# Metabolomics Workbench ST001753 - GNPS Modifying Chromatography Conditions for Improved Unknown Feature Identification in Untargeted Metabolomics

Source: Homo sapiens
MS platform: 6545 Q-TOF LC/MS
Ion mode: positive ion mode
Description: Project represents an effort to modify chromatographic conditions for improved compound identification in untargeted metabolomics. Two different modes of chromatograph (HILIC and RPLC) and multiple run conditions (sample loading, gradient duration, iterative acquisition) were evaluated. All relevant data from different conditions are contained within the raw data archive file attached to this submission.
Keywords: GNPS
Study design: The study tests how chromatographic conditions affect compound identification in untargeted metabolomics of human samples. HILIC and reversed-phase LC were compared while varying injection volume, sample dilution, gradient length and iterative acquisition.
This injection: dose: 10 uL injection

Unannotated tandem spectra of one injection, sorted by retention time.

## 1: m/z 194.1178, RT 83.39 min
135.0428 999
194.1153 602
58.0653 563
79.0528 127
80.0448 70

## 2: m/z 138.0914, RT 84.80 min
138.0936 999
79.0522 518
121.0874 516
120.0782 421
44.0498 320
93.0678 250
110.0546 144
106.0634 92
42.0349 56
120.1164 15
93.1011 15

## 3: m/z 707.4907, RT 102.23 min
45.0454 999
707.4884 275
663.4511 112
46.0484 22

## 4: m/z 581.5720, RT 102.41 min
45.0456 999
537.5361 719
299.3068 271
282.2794 237
538.5356 233
281.2942 204
313.3168 142
59.0501 136
83.0582 65
382.1597 56
97.0993 45
532.6978 38
563.5239 30
193.1245 29
535.3838 27
447.1634 24
537.8185 22

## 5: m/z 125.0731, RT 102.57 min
84.0435 999
84.0545 536
58.0638 305
55.0540 154
79.0554 152
42.0329 130
77.0371 90
108.0799 85
82.0635 39

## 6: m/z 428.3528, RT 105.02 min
45.0462 999
43.0183 473
59.0594 365
134.0875 226
369.2505 167
93.0656 125
100.1105 108
177.1076 71
163.1489 71
346.1729 65
319.9727 37
267.0970 24
369.2894 24

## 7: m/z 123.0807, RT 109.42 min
123.0838 999
81.0685 325
67.0538 312
43.0195 252
106.0511 177
79.0522 148
82.0416 143
53.0377 130
105.0669 91
55.0530 84
93.0687 75
106.0667 75
55.0168 69
107.0482 65
82.0623 64
77.0368 43
43.0397 11
57.0707 10

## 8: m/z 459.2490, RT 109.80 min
45.0446 999
135.0831 271
73.0303 105
59.0594 104
133.0561 88
130.1577 79
100.1110 78
305.1691 57
139.0706 50
430.0071 46
177.0846 31
177.9090 27
119.0858 25

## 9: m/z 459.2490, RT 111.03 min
45.0447 999
95.0862 320
100.1098 310
46.0641 281
177.1148 257
87.0417 242
135.0817 241
59.0611 189
397.2674 143
236.1792 114
159.1201 114
119.0833 113
442.2754 104
183.0615 87
46.0472 70
424.2346 54
293.1991 51
241.1973 48
111.0443 33
123.0431 32
100.1398 24

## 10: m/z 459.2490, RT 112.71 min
45.0453 999
119.0840 182
89.0587 115
46.0485 84
156.1107 56
354.3349 38
147.0604 36
343.2319 34
441.3544 31
214.1391 25
236.8953 25
100.1111 24
211.0958 23

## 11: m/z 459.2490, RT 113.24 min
45.0449 999
119.0876 290
121.0513 156
100.1128 87
260.1844 81
263.1261 41
43.0179 40
375.0995 39
366.2037 38
97.0659 34
89.0574 31
133.0876 26
46.0351 26
249.1354 21

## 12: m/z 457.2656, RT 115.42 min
45.0446 999
59.0606 638
60.0545 474
112.8963 455
241.0088 241
128.0805 230
315.1703 208
123.0769 155
177.1230 84

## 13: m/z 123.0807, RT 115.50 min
123.0786 999
81.0690 533
93.0685 483
55.0541 400
67.0547 350
43.0519 321
41.0381 305
69.0315 224
80.0597 205
45.0332 199
80.0480 196
82.0289 152

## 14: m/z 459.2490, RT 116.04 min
45.0450 999
119.0831 179
135.0783 126
85.0274 92
133.0839 82
59.0596 78
122.0525 62
271.1115 56
427.1659 52
315.1789 44
388.2182 39
191.9200 27
185.1501 26
89.0590 22

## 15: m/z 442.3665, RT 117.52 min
59.0600 999
45.0449 336
117.0933 309
213.0755 240
311.9364 58
117.1408 20

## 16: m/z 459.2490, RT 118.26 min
45.0448 999
91.0544 142
59.0594 135
119.0843 117
329.1606 98
86.1048 85
46.0475 71
228.1322 57
237.1093 49
424.2642 47
358.2845 39
196.1715 34
221.0842 33

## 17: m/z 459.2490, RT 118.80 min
45.0451 999
119.0852 158
120.0858 58
222.1847 47
121.0987 43
114.8921 24

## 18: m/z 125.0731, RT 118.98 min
42.0341 999
84.0452 765
84.0619 330
83.0592 150
43.0369 128
110.0814 80
79.0366 72
66.0321 55
107.0586 45
42.0597 28

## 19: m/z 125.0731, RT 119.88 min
42.0346 999
84.0460 746
107.0585 223
84.0632 204
69.0438 85
66.0328 70
55.0206 53
91.0523 40
